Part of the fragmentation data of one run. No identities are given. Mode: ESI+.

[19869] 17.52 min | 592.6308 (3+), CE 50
{"data": [[209.865, 46], [228.379, 91], [228.432, 100], [228.451, 79], [261.473, 57], [602.187, 59], [619.141, 52]]}

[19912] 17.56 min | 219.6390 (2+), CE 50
{"data": [[52.093, 5], [60.044, 12], [70.544, 7], [72.081, 7], [74.060, 19], [76.428, 5], [77.784, 6], [84.081, 100], [86.096, 11], [86.662, 6], [91.054, 6], [92.880, 7], [100.494, 6], [102.442, 6], [129.103, 10], [136.076, 16], [138.039, 5], [139.454, 5], [228.418, 36], [259.809, 6], [331.471, 6]]}

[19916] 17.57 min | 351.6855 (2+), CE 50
{"data": [[81.248, 30], [94.524, 31], [228.399, 61], [228.431, 100], [336.131, 28]]}

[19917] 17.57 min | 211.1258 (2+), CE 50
{"data": [[70.065, 57], [72.081, 12], [73.016, 9], [83.049, 8], [84.081, 100], [98.060, 54], [101.367, 11], [135.357, 9], [202.306, 11], [228.413, 25], [333.663, 10]]}

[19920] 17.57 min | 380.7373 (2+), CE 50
{"data": [[84.081, 50], [90.995, 19], [104.681, 16], [108.328, 16], [228.403, 100], [228.435, 58], [385.251, 18], [468.712, 19], [680.723, 19]]}

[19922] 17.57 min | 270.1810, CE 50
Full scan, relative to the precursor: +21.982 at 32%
{"data": [[84.081, 62], [112.076, 94], [141.103, 56], [178.894, 59], [183.148, 55], [211.144, 90], [225.160, 100], [225.869, 53]]}

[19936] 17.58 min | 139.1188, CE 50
{"data": [[41.285, 79], [48.141, 89], [70.065, 100], [125.996, 82]]}

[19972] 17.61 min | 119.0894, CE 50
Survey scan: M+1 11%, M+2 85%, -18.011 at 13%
{"data": [[46.920, 71], [68.886, 62], [73.084, 100], [103.054, 86]]}

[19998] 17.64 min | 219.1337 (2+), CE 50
{"data": [[56.451, 8], [60.044, 17], [60.228, 7], [66.479, 8], [74.060, 23], [84.081, 100], [86.096, 24], [89.585, 8], [104.100, 8], [129.101, 9], [136.075, 10], [142.413, 9], [205.432, 9], [228.402, 29], [228.434, 22]]}

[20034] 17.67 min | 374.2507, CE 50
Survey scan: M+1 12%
{"data": [[70.065, 100], [84.081, 70], [229.151, 35], [374.248, 30]]}

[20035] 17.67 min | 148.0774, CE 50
{"data": [[44.050, 29], [56.049, 32], [84.044, 100], [84.081, 30], [85.084, 82]]}

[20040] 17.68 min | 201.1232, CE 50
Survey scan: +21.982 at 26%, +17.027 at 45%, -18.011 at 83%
{"data": [[53.662, 97], [58.606, 100], [59.335, 92], [81.455, 88], [84.081, 96], [92.460, 82], [118.100, 86], [127.329, 85], [174.724, 89]]}

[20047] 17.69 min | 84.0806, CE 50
{"data": [[56.049, 26], [84.081, 100]]}

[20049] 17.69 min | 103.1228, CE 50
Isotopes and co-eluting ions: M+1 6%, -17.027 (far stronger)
{"data": [[86.096, 100]]}

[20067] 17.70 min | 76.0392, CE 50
{"data": [[59.068, 100], [76.039, 66]]}

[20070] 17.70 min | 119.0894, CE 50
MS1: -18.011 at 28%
{"data": [[44.249, 63], [46.354, 54], [55.201, 58], [72.081, 59], [73.084, 100], [75.209, 52], [87.912, 60], [103.464, 60]]}

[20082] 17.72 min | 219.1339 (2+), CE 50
{"data": [[56.050, 21], [59.817, 19], [60.044, 74], [62.879, 18], [65.901, 21], [72.081, 43], [74.060, 100], [84.081, 64], [86.096, 69], [93.670, 20], [105.998, 20], [132.102, 20], [154.695, 18], [228.418, 76], [264.861, 24], [411.812, 17]]}

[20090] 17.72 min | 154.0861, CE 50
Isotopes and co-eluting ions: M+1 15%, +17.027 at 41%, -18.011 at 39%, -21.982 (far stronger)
{"data": [[82.897, 34], [154.086, 100]]}

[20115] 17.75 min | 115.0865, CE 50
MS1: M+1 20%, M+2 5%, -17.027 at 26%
{"data": [[54.195, 3], [68.767, 3], [70.065, 100], [97.306, 4], [115.087, 11]]}

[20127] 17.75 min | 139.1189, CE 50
{"data": [[41.264, 74], [59.525, 67], [70.065, 87], [70.488, 68], [92.110, 100], [94.276, 79], [121.426, 78]]}

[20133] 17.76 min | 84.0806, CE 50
{"data": [[56.049, 25], [84.081, 100]]}

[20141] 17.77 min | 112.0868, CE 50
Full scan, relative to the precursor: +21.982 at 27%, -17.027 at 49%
{"data": [[70.065, 44], [95.061, 100], [112.087, 61]]}

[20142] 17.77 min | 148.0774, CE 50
{"data": [[42.358, 22], [46.827, 23], [53.188, 33], [56.050, 25], [62.128, 23], [84.045, 100], [85.084, 94]]}

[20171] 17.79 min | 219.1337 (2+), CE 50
{"data": [[56.049, 22], [56.310, 12], [60.044, 42], [64.421, 11], [72.081, 18], [74.060, 63], [84.081, 27], [86.096, 51], [89.809, 11], [97.033, 13], [131.974, 12], [140.908, 11], [200.396, 13], [228.417, 100], [286.860, 12]]}

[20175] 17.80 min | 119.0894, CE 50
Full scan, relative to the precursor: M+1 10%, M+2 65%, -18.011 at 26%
{"data": [[42.391, 66], [52.846, 58], [54.288, 60], [68.477, 63], [72.878, 69], [73.084, 100], [74.060, 87], [78.390, 71]]}

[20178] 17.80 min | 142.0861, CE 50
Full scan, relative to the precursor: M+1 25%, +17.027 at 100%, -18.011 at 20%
{"data": [[46.002, 26], [70.065, 100], [96.081, 60], [142.086, 74]]}

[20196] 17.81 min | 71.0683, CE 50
{"data": [[55.054, 6], [71.068, 100]]}

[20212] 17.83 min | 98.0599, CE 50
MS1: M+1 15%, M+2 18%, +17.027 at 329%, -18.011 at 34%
{"data": [[70.065, 100], [98.060, 38]]}

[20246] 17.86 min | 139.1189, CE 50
{"data": [[55.045, 68], [92.110, 100]]}

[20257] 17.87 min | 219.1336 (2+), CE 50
{"data": [[58.209, 19], [60.044, 74], [72.081, 28], [74.060, 100], [80.515, 22], [86.097, 73], [127.638, 21], [132.365, 22], [134.155, 25], [144.586, 26], [228.424, 36]]}

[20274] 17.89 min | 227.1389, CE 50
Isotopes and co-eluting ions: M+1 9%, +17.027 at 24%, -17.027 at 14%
{"data": [[70.065, 100], [82.065, 89], [86.097, 49], [153.138, 73], [181.133, 93], [227.141, 65]]}

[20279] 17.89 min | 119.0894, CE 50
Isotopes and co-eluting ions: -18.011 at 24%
{"data": [[56.058, 44], [68.531, 43], [73.084, 100], [91.054, 46]]}

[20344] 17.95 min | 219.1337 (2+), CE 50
{"data": [[60.044, 41], [61.823, 15], [72.081, 19], [74.060, 43], [86.097, 46], [92.012, 14], [96.209, 15], [102.727, 15], [113.144, 13], [144.043, 15], [155.774, 14], [193.079, 15], [228.418, 100], [360.887, 15], [436.615, 18]]}

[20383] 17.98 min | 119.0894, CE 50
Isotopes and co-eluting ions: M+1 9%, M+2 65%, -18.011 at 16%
{"data": [[49.842, 45], [55.811, 57], [58.265, 51], [73.084, 100], [90.059, 52]]}

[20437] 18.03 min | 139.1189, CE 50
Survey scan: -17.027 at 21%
{"data": [[65.154, 82], [80.049, 100], [80.174, 88], [82.507, 87], [110.764, 92]]}

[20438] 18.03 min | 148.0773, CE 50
{"data": [[41.057, 41], [56.049, 52], [84.044, 85], [84.081, 52], [85.084, 100]]}

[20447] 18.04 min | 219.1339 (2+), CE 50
{"data": [[60.044, 82], [71.171, 22], [72.081, 29], [74.060, 100], [86.096, 64], [164.771, 21], [228.399, 44], [228.430, 87]]}

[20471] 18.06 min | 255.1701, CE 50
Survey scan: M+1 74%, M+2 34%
{"data": [[56.023, 28], [62.873, 25], [197.358, 30], [228.407, 100]]}

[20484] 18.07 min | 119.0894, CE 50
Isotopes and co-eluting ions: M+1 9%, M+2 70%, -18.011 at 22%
{"data": [[50.504, 47], [70.173, 43], [72.862, 44], [73.084, 100], [79.421, 49], [83.405, 47], [92.689, 41], [94.783, 54], [94.849, 48], [107.706, 40]]}

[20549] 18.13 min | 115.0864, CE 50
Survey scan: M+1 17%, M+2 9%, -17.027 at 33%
{"data": [[41.980, 3], [70.065, 100], [115.087, 8]]}

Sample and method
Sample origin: Escherichia coli
Instrument: Thermo Orbitrap Exploris 240
Run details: dose: 4x MIC; strain: clinical isolate; material: culture supernatant; time: 2 h
Title: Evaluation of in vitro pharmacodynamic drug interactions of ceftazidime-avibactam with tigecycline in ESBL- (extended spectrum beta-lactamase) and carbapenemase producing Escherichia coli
